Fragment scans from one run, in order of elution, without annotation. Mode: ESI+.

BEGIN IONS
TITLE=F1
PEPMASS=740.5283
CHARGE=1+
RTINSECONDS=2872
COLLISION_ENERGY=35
599.4074 999
END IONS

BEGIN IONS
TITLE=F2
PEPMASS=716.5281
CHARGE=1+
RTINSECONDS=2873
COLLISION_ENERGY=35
575.3961 999
END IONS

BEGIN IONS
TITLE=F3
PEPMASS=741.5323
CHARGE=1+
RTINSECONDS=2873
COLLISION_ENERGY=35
599.5983 297
600.4774 999
END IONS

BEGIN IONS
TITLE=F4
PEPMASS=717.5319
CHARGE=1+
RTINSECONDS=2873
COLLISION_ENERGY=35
575.7101 198
576.5580 999
END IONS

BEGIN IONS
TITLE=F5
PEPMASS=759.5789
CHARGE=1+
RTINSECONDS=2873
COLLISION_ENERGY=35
422.2957 120
447.6845 169
455.5521 132
459.1372 85
475.4085 190
478.5759 594
479.4758 105
496.3917 230
497.4140 214
498.3749 160
502.4361 750
503.3887 502
520.1904 110
521.2987 129
551.4593 192
567.2229 310
596.5737 266
599.3348 999
615.5187 176
653.6791 265
690.7975 347
714.4327 169
716.6235 436
736.8664 136
739.5170 100
740.1828 144
741.8326 380
742.6441 215
END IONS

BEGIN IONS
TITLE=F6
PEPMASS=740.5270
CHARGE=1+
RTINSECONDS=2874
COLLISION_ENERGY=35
599.4060 999
END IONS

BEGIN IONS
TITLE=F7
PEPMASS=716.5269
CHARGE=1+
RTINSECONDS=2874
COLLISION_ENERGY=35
575.4524 999
END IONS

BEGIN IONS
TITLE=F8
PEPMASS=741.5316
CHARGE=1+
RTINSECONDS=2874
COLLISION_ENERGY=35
599.5425 188
600.5098 999
END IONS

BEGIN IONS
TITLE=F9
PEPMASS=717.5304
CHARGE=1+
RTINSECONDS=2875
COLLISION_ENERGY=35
576.3391 999
END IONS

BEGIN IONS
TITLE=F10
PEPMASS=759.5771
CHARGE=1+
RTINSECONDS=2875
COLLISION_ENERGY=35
419.3571 116
422.1148 170
436.4672 73
455.3475 257
459.5013 146
479.1791 425
480.3651 72
481.3785 79
496.2855 268
497.4987 328
499.4398 52
500.5108 204
502.5250 999
503.6097 345
562.6105 41
576.0315 435
599.3034 378
600.4526 161
603.5274 173
609.4339 84
614.4174 85
641.5095 211
656.0549 113
700.5013 70
709.0499 55
713.6335 271
716.1291 119
735.1753 250
END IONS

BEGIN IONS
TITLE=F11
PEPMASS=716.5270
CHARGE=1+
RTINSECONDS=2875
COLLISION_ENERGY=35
575.4627 999
END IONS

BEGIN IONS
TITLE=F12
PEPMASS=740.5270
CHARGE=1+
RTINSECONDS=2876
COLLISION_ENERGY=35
599.3618 999
END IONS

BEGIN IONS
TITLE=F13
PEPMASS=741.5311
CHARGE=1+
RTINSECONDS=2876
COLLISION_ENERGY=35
599.4236 121
600.4284 999
END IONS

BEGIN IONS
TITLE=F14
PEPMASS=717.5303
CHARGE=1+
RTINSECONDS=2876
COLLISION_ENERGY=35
575.6360 250
576.4673 999
END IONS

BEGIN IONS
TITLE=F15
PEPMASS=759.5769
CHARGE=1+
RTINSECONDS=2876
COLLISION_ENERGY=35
319.1884 81
361.2670 70
393.3339 161
419.1705 42
444.1124 157
449.8093 266
455.3322 269
478.5441 569
496.3553 999
497.4194 504
502.4122 779
503.3052 155
517.3904 112
527.8085 183
543.2036 75
553.7695 519
575.6137 86
576.7137 104
596.1265 97
599.6729 443
618.2274 51
619.3936 88
661.4375 72
698.2610 54
735.2643 191
741.6219 75
END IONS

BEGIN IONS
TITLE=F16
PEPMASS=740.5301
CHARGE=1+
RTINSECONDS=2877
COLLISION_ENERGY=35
599.4479 999
END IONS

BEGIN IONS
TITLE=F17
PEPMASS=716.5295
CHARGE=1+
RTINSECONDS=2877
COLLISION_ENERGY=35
575.4384 999
END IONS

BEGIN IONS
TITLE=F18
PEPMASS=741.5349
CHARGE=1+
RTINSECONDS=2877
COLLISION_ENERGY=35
599.3913 380
600.4846 999
END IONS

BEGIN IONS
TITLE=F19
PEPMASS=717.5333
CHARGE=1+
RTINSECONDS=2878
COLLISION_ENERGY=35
576.3522 999
END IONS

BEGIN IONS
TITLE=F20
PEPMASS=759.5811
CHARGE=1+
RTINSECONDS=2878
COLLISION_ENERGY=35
231.1537 98
324.2178 69
442.2277 122
444.1354 53
454.9908 147
460.2387 166
478.2379 334
479.4613 508
496.3788 519
497.4814 533
502.0748 154
503.4899 348
520.6003 66
554.0201 265
575.6745 145
578.3737 69
587.5257 210
597.8922 319
599.4446 999
639.0209 111
647.6374 60
661.6237 72
670.1168 164
679.3467 122
709.1149 98
719.7180 208
734.6509 199
739.0491 77
END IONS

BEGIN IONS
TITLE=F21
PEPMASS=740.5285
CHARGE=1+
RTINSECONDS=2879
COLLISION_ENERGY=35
599.4982 999
END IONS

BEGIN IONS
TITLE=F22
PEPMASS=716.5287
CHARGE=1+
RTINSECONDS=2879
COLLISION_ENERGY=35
575.4364 999
END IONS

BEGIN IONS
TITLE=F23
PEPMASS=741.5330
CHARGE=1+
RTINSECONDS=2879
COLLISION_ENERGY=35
599.6493 238
600.4575 999
END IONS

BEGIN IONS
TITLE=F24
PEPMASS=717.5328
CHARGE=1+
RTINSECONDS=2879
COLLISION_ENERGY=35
576.3051 999
END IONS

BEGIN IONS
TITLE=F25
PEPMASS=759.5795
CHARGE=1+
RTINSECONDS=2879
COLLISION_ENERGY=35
269.2386 97
420.3927 191
430.3674 176
443.3380 246
454.9346 97
470.0361 102
479.0310 356
496.4077 765
497.3333 214
502.4783 872
503.2866 999
520.5067 116
524.1042 198
576.6823 47
578.2083 121
596.2034 156
611.5251 277
639.2372 127
641.2762 87
647.6717 112
659.3294 93
717.7995 127
735.4218 276
740.2650 162
741.5516 57
742.5802 425
END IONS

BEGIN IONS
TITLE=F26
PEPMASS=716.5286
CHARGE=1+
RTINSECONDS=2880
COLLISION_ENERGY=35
575.4307 999
END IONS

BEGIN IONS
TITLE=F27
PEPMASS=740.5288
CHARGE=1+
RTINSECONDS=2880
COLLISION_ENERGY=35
599.3886 999
END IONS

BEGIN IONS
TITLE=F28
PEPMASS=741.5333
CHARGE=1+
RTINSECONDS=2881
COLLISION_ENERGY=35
599.6164 320
600.4555 999
END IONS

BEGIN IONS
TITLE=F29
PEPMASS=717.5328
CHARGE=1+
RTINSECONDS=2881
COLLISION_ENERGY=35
575.5705 135
576.4674 999
END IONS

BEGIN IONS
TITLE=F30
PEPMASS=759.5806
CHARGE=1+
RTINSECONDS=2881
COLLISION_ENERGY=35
336.2787 51
395.3782 94
398.4391 51
455.3931 322
456.2111 176
477.3675 104
479.4006 162
496.3611 782
497.3322 659
501.1777 262
502.3283 768
503.4312 190
520.1758 104
521.5559 139
567.5828 73
573.5236 82
574.6365 98
576.8166 407
587.5261 44
596.4732 209
599.3121 999
603.4570 195
618.3432 136
639.0613 220
643.5251 63
697.5632 171
740.4244 360
743.7237 133
END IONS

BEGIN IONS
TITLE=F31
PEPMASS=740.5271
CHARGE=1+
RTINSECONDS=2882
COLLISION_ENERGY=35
599.4232 999
END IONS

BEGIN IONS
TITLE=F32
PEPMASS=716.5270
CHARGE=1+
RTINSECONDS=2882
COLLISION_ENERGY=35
575.4583 999
END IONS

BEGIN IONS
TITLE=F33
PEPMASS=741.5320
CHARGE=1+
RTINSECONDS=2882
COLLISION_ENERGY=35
599.6039 163
600.4381 999
END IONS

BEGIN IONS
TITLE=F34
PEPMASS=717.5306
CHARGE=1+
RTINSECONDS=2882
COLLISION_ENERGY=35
575.6744 213
576.4816 999
END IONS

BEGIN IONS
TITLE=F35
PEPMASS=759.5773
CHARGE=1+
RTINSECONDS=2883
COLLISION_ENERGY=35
248.9157 134
320.1002 68
420.3670 298
450.1163 146
455.5163 194
477.2463 590
478.4460 720
479.5109 458
480.4280 348
496.3633 999
497.2830 572
501.8399 684
503.8004 278
519.9091 380
521.4268 101
590.5734 68
596.1560 299
599.5714 265
609.3406 101
618.7847 107
620.9485 154
624.8777 159
631.2057 145
699.1285 80
731.2101 79
740.4612 543
END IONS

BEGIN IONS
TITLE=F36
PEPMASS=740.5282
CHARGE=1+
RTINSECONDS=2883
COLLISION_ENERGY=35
599.3739 999
END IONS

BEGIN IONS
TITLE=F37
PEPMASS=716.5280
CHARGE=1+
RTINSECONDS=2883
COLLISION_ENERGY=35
575.4448 999
END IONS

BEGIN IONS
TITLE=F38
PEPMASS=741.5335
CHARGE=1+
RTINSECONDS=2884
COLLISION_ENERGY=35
599.5017 210
600.4499 999
END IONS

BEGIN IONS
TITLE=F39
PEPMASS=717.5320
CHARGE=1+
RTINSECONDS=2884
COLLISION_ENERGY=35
576.3586 999
END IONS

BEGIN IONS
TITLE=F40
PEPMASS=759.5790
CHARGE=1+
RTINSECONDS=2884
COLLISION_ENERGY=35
258.2587 51
319.2328 76
401.7356 108
449.7092 170
478.2969 419
479.3942 116
484.4116 55
496.3826 999
497.4096 263
502.3036 645
503.5263 87
531.1545 112
537.7125 51
576.5088 46
593.1512 80
598.4058 147
599.5247 312
604.6388 64
621.4968 57
639.0943 61
735.0853 40
740.3345 78
741.5656 184
END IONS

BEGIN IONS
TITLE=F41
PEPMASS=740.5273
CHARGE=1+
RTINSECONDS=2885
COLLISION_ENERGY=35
599.3793 999
END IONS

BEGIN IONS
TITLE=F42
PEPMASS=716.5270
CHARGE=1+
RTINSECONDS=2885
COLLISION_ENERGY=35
575.4634 999
END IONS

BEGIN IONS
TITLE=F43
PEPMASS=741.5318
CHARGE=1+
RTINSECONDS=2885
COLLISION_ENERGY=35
599.4958 362
600.4194 999
END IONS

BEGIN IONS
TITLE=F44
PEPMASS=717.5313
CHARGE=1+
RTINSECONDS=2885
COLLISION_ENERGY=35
575.9200 542
576.6077 999
END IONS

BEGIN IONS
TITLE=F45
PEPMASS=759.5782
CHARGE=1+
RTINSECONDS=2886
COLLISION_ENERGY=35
301.7955 84
431.0129 60
478.4083 999
479.5499 168
496.3231 979
497.2363 375
497.9641 82
502.3439 892
503.4253 612
520.2954 140
576.1332 322
578.3416 69
585.3066 57
596.3908 233
597.6522 44
599.3723 572
660.7069 79
661.7786 51
671.2676 76
701.1774 214
724.2372 108
726.1447 77
730.4165 55
736.5378 138
737.7756 153
740.3257 390
741.5780 83
END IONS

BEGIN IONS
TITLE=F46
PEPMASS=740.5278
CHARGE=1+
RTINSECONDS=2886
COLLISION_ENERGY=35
599.3873 999
END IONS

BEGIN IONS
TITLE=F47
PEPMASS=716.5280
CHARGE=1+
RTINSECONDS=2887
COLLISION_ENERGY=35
575.4504 999
END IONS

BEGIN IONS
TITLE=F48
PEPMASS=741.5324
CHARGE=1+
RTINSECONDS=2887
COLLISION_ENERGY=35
599.7263 189
600.4634 999
END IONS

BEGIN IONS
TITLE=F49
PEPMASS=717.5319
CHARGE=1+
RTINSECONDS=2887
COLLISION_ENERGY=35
576.3646 999
END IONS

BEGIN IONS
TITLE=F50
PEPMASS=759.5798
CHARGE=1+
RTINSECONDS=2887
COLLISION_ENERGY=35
280.8701 67
437.7669 326
442.0407 71
453.1619 256
478.5806 226
479.3216 128
496.2545 930
497.4069 170
503.3784 999
520.4000 55
553.0994 55
596.5156 285
599.2831 210
599.9477 89
610.0937 639
617.6306 287
631.8672 605
639.0368 324
652.1729 121
658.8790 61
673.2565 188
695.3552 258
740.6472 217
END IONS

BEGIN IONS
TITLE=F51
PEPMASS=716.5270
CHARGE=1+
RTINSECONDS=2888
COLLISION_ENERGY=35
575.4273 999
END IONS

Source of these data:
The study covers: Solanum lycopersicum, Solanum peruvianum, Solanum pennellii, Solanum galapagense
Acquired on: LTQ-FT (Thermo Fisher Scientific)
Sample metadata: organism: Solanum lycopersicum; tissue: fruit; cultivar: Micro-Tom
Dataset: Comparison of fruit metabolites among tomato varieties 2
